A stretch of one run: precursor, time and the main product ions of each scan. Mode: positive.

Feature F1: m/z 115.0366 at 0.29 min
115.036 ... 100%
99.064 ... 1%
86.070 ... 2%

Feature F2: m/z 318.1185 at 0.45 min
183.082 ... 7%
182.080 ... 54%
165.054 ... 16%
147.111 ... 4%
138.048 ... 8%
137.076 ... 4%
137.046 ... 100%
136.077 ... 13%
123.044 ... 7%

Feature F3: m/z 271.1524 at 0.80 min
271.153 ... 100%
261.136 ... 12%
256.136 ... 16%
256.108 ... 12%
255.136 ... 12%
252.018 ... 11%
247.041 ... 11%
237.060 ... 15%
234.068 ... 16%
230.110 ... 15%
229.216 ... 24%
225.098 ... 21%
218.150 ... 12%
218.121 ... 12%
210.077 ... 11%
196.036 ... 14%
182.054 ... 12%
173.096 ... 28%
171.100 ... 14%
171.071 ... 24%
149.025 ... 17%
143.120 ... 13%
143.065 ... 11%
143.042 ... 11%
141.098 ... 11%
101.068 ... 17%
85.064 ... 11%
85.030 ... 12%

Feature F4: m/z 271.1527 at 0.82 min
271.149 ... 100%
269.244 ... 36%
262.147 ... 24%
255.129 ... 33%
254.119 ... 31%
250.154 ... 26%
238.090 ... 34%
236.179 ... 25%
233.225 ... 26%
211.021 ... 34%
199.105 ... 50%
175.063 ... 22%
173.093 ... 65%
171.007 ... 28%
169.099 ... 26%
165.073 ... 22%
158.082 ... 50%
154.049 ... 25%
143.056 ... 22%
140.989 ... 27%
129.082 ... 24%
127.083 ... 27%
126.056 ... 28%
116.073 ... 46%
112.035 ... 28%
111.118 ... 25%
100.077 ... 53%
84.081 ... 39%

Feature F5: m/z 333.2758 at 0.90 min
333.276 ... 72%
331.257 ... 100%
331.192 ... 17%
314.172 ... 19%
306.073 ... 15%
296.169 ... 17%
295.996 ... 15%
291.053 ... 23%
290.108 ... 15%
286.084 ... 14%
284.000 ... 16%
242.036 ... 22%
230.054 ... 17%
229.115 ... 19%
216.090 ... 17%
188.086 ... 14%
183.111 ... 35%
178.106 ... 16%
174.125 ... 13%
173.125 ... 15%
146.983 ... 15%
131.077 ... 15%
129.102 ... 31%
124.008 ... 18%
121.102 ... 14%
115.034 ... 12%
105.064 ... 14%
97.068 ... 16%

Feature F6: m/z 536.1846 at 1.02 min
533.217 ... 3%
465.070 ... 3%
370.078 ... 3%
366.253 ... 4%
291.069 ... 4%
287.111 ... 3%
271.081 ... 3%
269.089 ... 20%
269.034 ... 3%
268.102 ... 100%
250.075 ... 4%
197.802 ... 4%
138.046 ... 6%
137.046 ... 60%
136.063 ... 25%
113.070 ... 3%

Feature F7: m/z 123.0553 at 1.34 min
123.077 ... 8%
123.053 ... 100%
122.045 ... 9%
121.996 ... 11%

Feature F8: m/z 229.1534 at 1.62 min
229.151 ... 100%
226.160 ... 6%
221.751 ... 4%
215.141 ... 9%
211.074 ... 4%
209.112 ... 4%
196.043 ... 4%
194.067 ... 7%
193.123 ... 6%
187.144 ... 4%
183.109 ... 4%
179.060 ... 4%
175.125 ... 5%
142.102 ... 4%
129.101 ... 19%
126.091 ... 10%
120.083 ... 5%
115.085 ... 5%
115.056 ... 6%
112.082 ... 5%
110.070 ... 4%
100.049 ... 4%
86.098 ... 26%
84.083 ... 6%

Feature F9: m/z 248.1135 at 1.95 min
248.114 ... 48%
230.149 ... 3%
228.179 ... 4%
227.175 ... 42%
225.100 ... 3%
217.098 ... 3%
215.080 ... 5%
214.071 ... 4%
212.134 ... 4%
202.070 ... 4%
200.183 ... 4%
199.181 ... 67%
193.129 ... 4%
175.118 ... 64%
172.098 ... 4%
158.092 ... 13%
146.154 ... 3%
140.080 ... 6%
139.178 ... 4%
133.094 ... 4%
130.094 ... 3%
120.081 ... 4%
116.072 ... 6%
115.084 ... 4%
87.097 ... 5%
86.097 ... 100%
84.081 ... 3%
84.045 ... 5%

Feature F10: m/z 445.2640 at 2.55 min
445.259 ... 73%
443.271 ... 46%
443.182 ... 19%
442.748 ... 25%
429.194 ... 22%
380.195 ... 18%
356.209 ... 16%
332.166 ... 19%
327.199 ... 19%
247.111 ... 17%
243.136 ... 70%
215.137 ... 69%
213.088 ... 19%
211.139 ... 16%
203.138 ... 40%
202.087 ... 16%
189.083 ... 17%
183.117 ... 20%
166.085 ... 25%
162.113 ... 36%
134.061 ... 29%
130.088 ... 16%
130.052 ... 35%
129.100 ... 45%
120.080 ... 34%
116.069 ... 41%
110.073 ... 33%
86.097 ... 100%

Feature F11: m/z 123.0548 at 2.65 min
123.056 ... 100%
113.964 ... 17%
113.949 ... 5%
106.991 ... 5%
80.048 ... 9%

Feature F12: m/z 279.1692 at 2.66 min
279.172 ... 85%
277.221 ... 6%
273.139 ... 5%
270.086 ... 5%
261.132 ... 8%
259.108 ... 4%
253.190 ... 6%
250.112 ... 5%
245.087 ... 5%
237.024 ... 5%
233.173 ... 8%
216.123 ... 4%
214.044 ... 4%
210.098 ... 5%
196.094 ... 4%
195.026 ... 5%
193.081 ... 7%
192.884 ... 5%
189.025 ... 5%
166.086 ... 31%
159.088 ... 5%
133.037 ... 4%
132.099 ... 6%
123.049 ... 6%
121.083 ... 8%
120.080 ... 100%
87.104 ... 6%
86.098 ... 58%

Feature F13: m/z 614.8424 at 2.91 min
614.843 ... 100%
613.294 ... 8%
612.820 ... 6%
612.636 ... 7%
612.286 ... 9%
611.335 ... 9%
611.252 ... 8%
526.290 ... 8%
492.297 ... 7%
417.219 ... 7%
378.091 ... 5%
376.183 ... 5%
324.176 ... 7%
310.167 ... 6%
284.171 ... 5%
266.151 ... 6%
248.162 ... 8%
213.120 ... 11%
213.085 ... 8%
203.098 ... 6%
189.088 ... 5%
171.077 ... 7%
161.094 ... 6%
155.084 ... 7%
127.086 ... 6%
120.076 ... 5%
116.068 ... 7%
86.098 ... 11%

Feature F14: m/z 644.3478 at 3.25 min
644.347 ... 100%
642.825 ... 8%
642.366 ... 14%
642.306 ... 11%
641.317 ... 9%
566.669 ... 7%
556.794 ... 8%
453.491 ... 7%
431.181 ... 8%
427.193 ... 11%
376.174 ... 14%
284.186 ... 8%
273.121 ... 10%
272.174 ... 13%
255.135 ... 7%
252.109 ... 8%
229.097 ... 23%
216.090 ... 9%
207.117 ... 11%
203.103 ... 7%
201.102 ... 19%
185.128 ... 8%
169.132 ... 11%
169.089 ... 7%
153.104 ... 11%
143.117 ... 18%
129.104 ... 12%
120.082 ... 24%

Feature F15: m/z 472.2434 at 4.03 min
472.245 ... 69%
470.226 ... 5%
451.169 ... 13%
351.187 ... 10%
348.160 ... 5%
347.161 ... 46%
345.138 ... 4%
304.162 ... 3%
303.169 ... 26%
295.223 ... 5%
285.130 ... 4%
277.214 ... 4%
229.155 ... 5%
214.121 ... 3%
181.103 ... 9%
180.101 ... 100%
171.104 ... 4%
168.069 ... 7%
138.092 ... 4%
131.082 ... 4%
124.077 ... 4%

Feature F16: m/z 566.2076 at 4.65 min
546.199 ... 4%
545.199 ... 6%
544.196 ... 16%
543.193 ... 100%
527.191 ... 4%
526.183 ... 9%
525.182 ... 45%
463.242 ... 8%
447.224 ... 7%
446.229 ... 21%
445.226 ... 61%
428.217 ... 15%
427.214 ... 51%
410.212 ... 4%
409.203 ... 19%

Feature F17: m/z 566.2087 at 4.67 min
545.189 ... 9%
544.198 ... 24%
543.193 ... 100%
526.187 ... 8%
525.184 ... 42%
463.235 ... 9%
446.228 ... 14%
445.226 ... 47%
428.221 ... 12%
427.216 ... 43%
410.212 ... 5%
409.202 ... 16%
407.192 ... 4%
371.256 ... 5%
271.083 ... 3%

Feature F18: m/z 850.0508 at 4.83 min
850.048 ... 29%
810.008 ... 4%
809.005 ... 20%
808.001 ... 100%
807.894 ... 4%
675.980 ... 12%
655.970 ... 4%
583.969 ... 4%
563.966 ... 5%
543.961 ... 5%
451.948 ... 3%
413.263 ... 4%
408.318 ... 3%
407.273 ... 4%
391.257 ... 4%
373.272 ... 16%
359.949 ... 3%
356.262 ... 7%
355.262 ... 17%
329.249 ... 3%
319.933 ... 4%
317.939 ... 4%
246.917 ... 3%
245.936 ... 3%

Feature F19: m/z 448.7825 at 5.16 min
447.245 ... 100%
446.253 ... 45%
437.774 ... 30%
437.277 ... 85%
432.317 ... 28%
431.316 ... 63%
429.232 ... 48%
427.267 ... 51%
419.268 ... 32%
418.261 ... 41%
413.309 ... 86%
411.223 ... 44%
410.255 ... 37%
409.248 ... 45%
399.216 ... 27%
392.239 ... 29%
391.282 ... 34%
388.276 ... 25%
373.278 ... 79%
371.255 ... 30%
356.268 ... 28%
355.261 ... 73%
353.250 ... 40%
273.218 ... 38%
271.217 ... 36%
271.166 ... 30%
253.191 ... 38%
223.134 ... 34%

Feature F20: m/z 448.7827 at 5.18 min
447.268 ... 100%
447.203 ... 41%
447.150 ... 28%
446.305 ... 58%
446.248 ... 36%
445.224 ... 45%
430.298 ... 47%
429.289 ... 58%
428.273 ... 31%
413.301 ... 53%
409.255 ... 36%
396.294 ... 41%
395.297 ... 27%
391.285 ... 30%
389.276 ... 38%
389.238 ... 29%
373.273 ... 79%
355.263 ... 96%
353.246 ... 72%
348.254 ... 36%
335.241 ... 31%
271.207 ... 29%
229.200 ... 28%
199.142 ... 34%
159.118 ... 32%
147.116 ... 39%
145.099 ... 27%
135.119 ... 28%

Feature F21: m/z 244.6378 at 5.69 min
242.903 ... 6%
242.131 ... 100%
242.090 ... 8%
235.112 ... 8%
233.128 ... 27%
232.121 ... 8%
231.069 ... 6%
225.129 ... 17%
224.123 ... 24%
222.104 ... 14%
221.091 ... 9%
215.121 ... 29%
209.035 ... 12%
208.098 ... 8%
204.990 ... 6%
203.057 ... 8%
192.077 ... 11%
183.082 ... 15%
168.090 ... 5%
153.022 ... 6%
149.136 ... 8%
146.100 ... 6%
142.061 ... 7%
139.012 ... 9%
133.095 ... 8%
112.979 ... 6%
94.074 ... 10%
81.072 ... 16%

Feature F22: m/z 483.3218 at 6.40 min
483.321 ... 29%
481.277 ... 10%
481.208 ... 6%
467.300 ... 5%
466.301 ... 8%
447.325 ... 5%
403.210 ... 5%
283.186 ... 4%
280.232 ... 13%
279.231 ... 100%
277.217 ... 5%
209.157 ... 9%
205.096 ... 6%
195.138 ... 4%
191.142 ... 5%
189.123 ... 5%
184.077 ... 6%
162.114 ... 6%
159.116 ... 4%
153.088 ... 4%
149.096 ... 4%
144.081 ... 4%
131.086 ... 4%
123.118 ... 7%
97.104 ... 4%
97.066 ... 5%
95.088 ... 6%
81.071 ... 6%

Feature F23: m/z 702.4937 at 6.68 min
702.495 ... 17%
438.192 ... 4%
437.195 ... 28%
415.218 ... 4%
289.293 ... 25%
288.288 ... 100%
271.279 ... 5%
270.276 ... 27%
252.262 ... 4%
240.267 ... 4%
184.072 ... 8%
119.083 ... 4%

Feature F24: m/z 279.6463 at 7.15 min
278.141 ... 30%
262.050 ... 46%
253.146 ... 37%
249.258 ... 28%
248.980 ... 48%
241.124 ... 39%
240.097 ... 100%
237.153 ... 70%
207.068 ... 46%
186.092 ... 40%
186.066 ... 44%
185.009 ... 48%
184.069 ... 83%
167.042 ... 37%
163.146 ... 29%
162.944 ... 32%
154.946 ... 32%
153.023 ... 33%
153.000 ... 32%
142.978 ... 33%
136.929 ... 35%
135.123 ... 27%
131.086 ... 43%
124.998 ... 37%
95.085 ... 54%
95.034 ... 39%
93.073 ... 34%
81.070 ... 34%

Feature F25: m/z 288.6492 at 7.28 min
287.137 ... 26%
286.973 ... 29%
282.815 ... 18%
277.158 ... 19%
269.151 ... 21%
261.120 ... 19%
257.092 ... 21%
254.013 ... 27%
252.198 ... 21%
240.094 ... 56%
237.990 ... 23%
236.133 ... 19%
231.056 ... 18%
226.074 ... 23%
204.935 ... 22%
192.958 ... 19%
189.154 ... 21%
184.072 ... 100%
179.139 ... 19%
166.061 ... 24%
151.001 ... 18%
124.998 ... 35%
121.000 ... 31%
119.079 ... 20%
116.972 ... 25%
113.060 ... 32%
112.990 ... 18%
86.098 ... 35%

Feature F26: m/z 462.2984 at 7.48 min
462.301 ... 100%
460.329 ... 19%
459.329 ... 9%
445.350 ... 11%
445.329 ... 11%
444.315 ... 7%
444.262 ... 11%
397.304 ... 7%
389.338 ... 7%
350.318 ... 9%
333.280 ... 7%
331.260 ... 13%
308.293 ... 24%
297.247 ... 7%
291.282 ... 11%
290.289 ... 30%
265.250 ... 11%
264.155 ... 7%
249.184 ... 9%
210.965 ... 11%
205.121 ... 7%
203.140 ... 11%
189.074 ... 7%
183.037 ... 7%
162.020 ... 23%
151.152 ... 9%
133.099 ... 15%
107.082 ... 9%

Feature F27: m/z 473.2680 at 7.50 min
473.267 ... 42%
471.263 ... 5%
467.204 ... 5%
453.256 ... 12%
451.749 ... 15%
450.202 ... 9%
449.199 ... 16%
442.745 ... 6%
435.254 ... 4%
434.236 ... 16%
433.230 ... 91%
431.181 ... 10%
415.221 ... 4%
364.964 ... 8%
314.276 ... 5%
313.273 ... 39%
300.261 ... 16%
299.257 ... 100%
290.932 ... 5%
270.929 ... 5%
210.965 ... 5%
195.001 ... 6%
192.957 ... 7%
172.950 ... 9%
154.943 ... 5%
146.000 ... 5%
136.932 ... 14%
120.967 ... 4%

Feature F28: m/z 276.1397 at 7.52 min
274.274 ... 63%
274.005 ... 32%
271.984 ... 72%
265.122 ... 36%
264.122 ... 39%
256.307 ... 36%
240.127 ... 34%
233.126 ... 30%
216.974 ... 30%
213.937 ... 59%
212.213 ... 36%
206.936 ... 39%
196.925 ... 51%
186.122 ... 31%
184.930 ... 37%
184.075 ... 51%
163.109 ... 30%
154.966 ... 34%
142.046 ... 38%
130.993 ... 32%
130.075 ... 42%
104.111 ... 100%
97.098 ... 36%
96.093 ... 48%
95.083 ... 30%

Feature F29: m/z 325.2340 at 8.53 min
325.237 ... 100%
323.254 ... 14%
323.189 ... 12%
304.185 ... 16%
292.315 ... 8%
290.217 ... 11%
285.178 ... 6%
283.257 ... 15%
279.263 ... 10%
279.231 ... 17%
278.221 ... 6%
273.261 ... 6%
271.242 ... 6%
267.199 ... 9%
265.249 ... 11%
219.034 ... 7%
210.964 ... 8%
185.212 ... 6%
179.141 ... 7%
174.977 ... 7%
172.952 ... 8%
153.126 ... 8%
139.081 ... 6%
135.120 ... 8%
106.063 ... 12%
100.088 ... 8%
97.100 ... 7%
83.087 ... 7%

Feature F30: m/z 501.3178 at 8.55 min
501.320 ... 69%
499.374 ... 6%
499.309 ... 4%
481.293 ... 8%
464.281 ... 5%
463.287 ... 9%
407.252 ... 3%
328.294 ... 17%
327.289 ... 100%
247.056 ... 4%
155.006 ... 4%

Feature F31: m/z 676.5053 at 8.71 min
513.377 ... 4%
512.875 ... 13%
512.374 ... 18%
352.254 ... 16%
351.250 ... 100%
348.743 ... 11%
348.242 ... 29%
311.189 ... 3%
230.134 ... 7%

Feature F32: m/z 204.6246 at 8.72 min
203.118 ... 14%
202.122 ... 30%
194.112 ... 15%
193.118 ... 86%
183.101 ... 10%
179.000 ... 7%
167.021 ... 35%
153.130 ... 10%
149.137 ... 10%
149.012 ... 100%
139.140 ... 8%
135.110 ... 20%
134.995 ... 9%
131.001 ... 92%
122.086 ... 9%
121.103 ... 16%
118.870 ... 6%
112.990 ... 13%
104.988 ... 8%
98.974 ... 8%
95.086 ... 12%
81.071 ... 5%

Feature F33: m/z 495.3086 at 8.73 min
495.314 ... 56%
493.349 ... 12%
492.329 ... 4%
486.852 ... 6%
355.328 ... 5%
340.194 ... 4%
339.217 ... 6%
333.739 ... 4%
327.289 ... 13%
313.254 ... 5%
249.252 ... 6%
248.055 ... 4%
247.056 ... 13%
232.133 ... 4%
229.047 ... 31%
223.168 ... 4%
208.044 ... 4%
189.172 ... 5%
173.020 ... 25%
171.005 ... 5%
161.127 ... 6%
156.015 ... 6%
155.010 ... 100%
133.102 ... 7%
104.107 ... 4%
98.984 ... 18%
95.085 ... 7%
79.055 ... 4%

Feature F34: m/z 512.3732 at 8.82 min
512.373 ... 18%
349.247 ... 10%
348.744 ... 39%
348.242 ... 100%
329.196 ... 7%
311.188 ... 17%
293.177 ... 9%
230.135 ... 12%
223.048 ... 3%
193.116 ... 3%
131.002 ... 5%

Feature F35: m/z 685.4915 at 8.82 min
523.361 ... 12%
522.864 ... 14%
522.358 ... 35%
521.860 ... 64%
521.360 ... 100%
520.862 ... 21%
520.362 ... 30%
387.180 ... 13%
385.188 ... 60%
383.185 ... 33%
359.221 ... 13%
358.731 ... 15%
358.229 ... 44%
357.731 ... 43%
357.229 ... 92%
356.731 ... 23%
356.230 ... 30%
354.257 ... 14%
354.213 ... 22%
353.258 ... 37%
353.209 ... 24%
352.255 ... 46%
351.252 ... 32%
329.269 ... 29%
327.161 ... 32%
311.256 ... 24%
237.220 ... 54%
219.212 ... 14%

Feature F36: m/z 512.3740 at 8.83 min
512.373 ... 21%
349.748 ... 3%
349.247 ... 6%
348.744 ... 31%
348.241 ... 100%
329.199 ... 7%
312.196 ... 4%
311.189 ... 15%
230.134 ... 9%
149.013 ... 6%
142.026 ... 3%
131.000 ... 4%

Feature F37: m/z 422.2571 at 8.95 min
422.257 ... 100%
420.311 ... 8%
403.276 ... 10%
399.769 ... 14%
387.329 ... 22%
367.178 ... 8%
339.216 ... 8%
329.246 ... 12%
319.264 ... 12%
311.238 ... 12%
223.148 ... 14%
221.112 ... 9%
219.138 ... 10%
199.148 ... 8%
193.004 ... 11%
187.147 ... 10%
187.109 ... 10%
184.077 ... 8%
159.119 ... 19%
155.086 ... 9%
147.117 ... 14%
145.098 ... 10%
133.100 ... 24%
129.066 ... 9%
121.102 ... 9%
107.090 ... 14%
95.085 ... 11%
93.071 ... 14%

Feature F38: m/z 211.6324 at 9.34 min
200.125 ... 100%
195.131 ... 11%
195.108 ... 8%
191.118 ... 8%
177.167 ... 17%
170.996 ... 9%
167.014 ... 8%
153.130 ... 11%
152.151 ... 10%
149.009 ... 23%
144.029 ... 10%
138.167 ... 12%
135.118 ... 35%
130.998 ... 20%
127.111 ... 9%
123.090 ... 6%
122.130 ... 5%
112.993 ... 7%
109.097 ... 12%
107.086 ... 7%
97.105 ... 8%
95.083 ... 12%
93.067 ... 8%

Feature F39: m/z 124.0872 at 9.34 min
124.089 ... 100%
122.022 ... 10%
116.969 ... 6%
115.960 ... 9%
113.964 ... 6%
84.964 ... 13%
78.035 ... 7%

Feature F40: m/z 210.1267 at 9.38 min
210.126 ... 70%
200.999 ... 9%
196.996 ... 9%
168.077 ... 28%
167.024 ... 24%
163.086 ... 13%
157.018 ... 9%
155.000 ... 14%
154.086 ... 13%
149.015 ... 77%
147.109 ... 13%
143.086 ... 10%
131.087 ... 9%
131.001 ... 100%
130.938 ... 11%
124.083 ... 13%
121.104 ... 10%
120.984 ... 14%
112.994 ... 10%
107.084 ... 11%
102.987 ... 12%
98.974 ... 20%
95.058 ... 12%
91.053 ... 12%
85.099 ... 9%
82.979 ... 11%
81.071 ... 12%
79.055 ... 17%

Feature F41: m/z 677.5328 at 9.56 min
675.474 ... 6%
515.898 ... 5%
515.399 ... 8%
354.269 ... 4%
353.266 ... 42%
350.759 ... 5%
350.257 ... 14%
349.268 ... 12%
348.260 ... 21%
347.255 ... 100%
313.204 ... 4%

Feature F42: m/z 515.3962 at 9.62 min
515.391 ... 26%
513.355 ... 32%
512.383 ... 3%
405.253 ... 4%
388.244 ... 4%
387.243 ... 9%
352.252 ... 4%
351.258 ... 9%
350.760 ... 36%
350.259 ... 100%
331.215 ... 15%
313.203 ... 13%
295.196 ... 8%
240.149 ... 3%
231.142 ... 23%
223.047 ... 5%
149.011 ... 5%
142.025 ... 33%

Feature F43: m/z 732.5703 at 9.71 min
555.420 ... 4%
554.921 ... 13%
554.422 ... 20%
380.284 ... 18%
379.281 ... 100%
376.775 ... 12%
376.274 ... 26%
339.221 ... 6%
244.150 ... 5%

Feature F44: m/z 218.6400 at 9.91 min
217.104 ... 70%
217.069 ... 7%
216.129 ... 12%
207.134 ... 100%
202.094 ... 12%
199.072 ... 9%
197.128 ... 15%
186.154 ... 9%
181.192 ... 12%
160.117 ... 10%
149.128 ... 11%
149.013 ... 35%
137.073 ... 10%
135.121 ... 20%
134.927 ... 7%
133.934 ... 11%
131.002 ... 63%
130.975 ... 7%
119.087 ... 15%
116.982 ... 13%
83.085 ... 9%

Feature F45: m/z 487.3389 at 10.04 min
487.338 ... 95%
485.361 ... 100%
485.326 ... 55%
485.259 ... 6%
484.381 ... 17%
376.251 ... 4%
313.272 ... 5%
290.197 ... 3%
283.175 ... 3%
220.105 ... 3%
184.169 ... 3%
135.116 ... 4%

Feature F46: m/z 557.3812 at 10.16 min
557.383 ... 100%
555.439 ... 5%
555.366 ... 14%
554.355 ... 2%
543.394 ... 4%
541.409 ... 2%
541.381 ... 2%
539.365 ... 3%
522.431 ... 2%
503.390 ... 2%
478.322 ... 3%
427.292 ... 2%
426.324 ... 5%
359.299 ... 3%
348.298 ... 2%
343.076 ... 2%
335.215 ... 2%
321.208 ... 2%
292.237 ... 2%
261.150 ... 3%
247.163 ... 2%
201.123 ... 2%
180.072 ... 2%
163.125 ... 2%
155.087 ... 3%
126.022 ... 3%
87.045 ... 2%
86.098 ... 3%

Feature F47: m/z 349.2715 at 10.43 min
349.270 ... 100%
347.659 ... 1%
347.258 ... 10%
347.222 ... 1%
335.132 ... 2%
313.292 ... 2%
312.302 ... 2%
311.294 ... 2%
309.152 ... 2%
298.311 ... 1%
255.828 ... 1%
243.143 ... 2%
237.143 ... 2%
230.078 ... 2%
203.023 ... 2%
198.074 ... 1%
165.984 ... 1%
133.105 ... 1%
132.094 ... 2%
113.061 ... 2%

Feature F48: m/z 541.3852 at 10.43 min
541.387 ... 100%
539.445 ... 3%
539.369 ... 30%
538.396 ... 3%
538.343 ... 2%
521.371 ... 2%
504.398 ... 2%
459.368 ... 2%
374.099 ... 2%
373.100 ... 4%
372.101 ... 4%
371.104 ... 3%
357.061 ... 8%
356.068 ... 4%
319.218 ... 3%
318.218 ... 9%
317.203 ... 3%
316.198 ... 3%
287.158 ... 3%
285.018 ... 2%
267.000 ... 3%
226.046 ... 2%
225.059 ... 2%
224.061 ... 3%
223.062 ... 3%
205.120 ... 3%
189.122 ... 3%
142.025 ... 2%

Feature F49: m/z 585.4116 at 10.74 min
585.411 ... 100%
583.453 ... 9%
583.397 ... 23%
583.337 ... 4%
582.422 ... 3%
582.371 ... 7%
582.353 ... 6%
565.382 ... 3%
547.419 ... 4%
477.337 ... 4%
468.310 ... 4%
449.346 ... 4%
399.381 ... 3%
398.374 ... 6%
397.365 ... 14%
370.139 ... 3%
363.254 ... 4%
351.304 ... 4%
347.244 ... 3%
263.209 ... 3%
235.128 ... 3%
233.114 ... 3%
219.134 ... 3%
209.135 ... 3%
206.152 ... 3%
206.122 ... 3%
155.011 ... 5%
97.077 ... 3%

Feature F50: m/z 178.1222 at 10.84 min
178.124 ... 100%
136.102 ... 8%
121.057 ... 5%
119.046 ... 10%
91.054 ... 9%

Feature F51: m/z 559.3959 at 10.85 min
559.397 ... 100%
557.457 ... 17%
557.380 ... 69%
557.276 ... 3%
556.449 ... 2%
556.377 ... 5%
555.507 ... 2%
543.414 ... 4%
540.353 ... 2%
539.440 ... 5%
505.818 ... 3%
469.365 ... 2%
427.335 ... 3%
395.290 ... 2%
335.211 ... 2%
319.229 ... 2%
279.232 ... 3%
261.143 ... 2%
218.984 ... 2%
187.009 ... 2%
175.152 ... 2%
159.119 ... 3%
122.104 ... 3%
106.066 ... 2%
102.096 ... 3%
95.087 ... 2%
95.061 ... 2%
81.073 ... 3%

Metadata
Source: Mus musculus
MS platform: maXis
Preparation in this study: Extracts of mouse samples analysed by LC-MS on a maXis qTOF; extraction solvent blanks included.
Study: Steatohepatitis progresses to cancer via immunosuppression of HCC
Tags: HCC, NAFLD, NASH
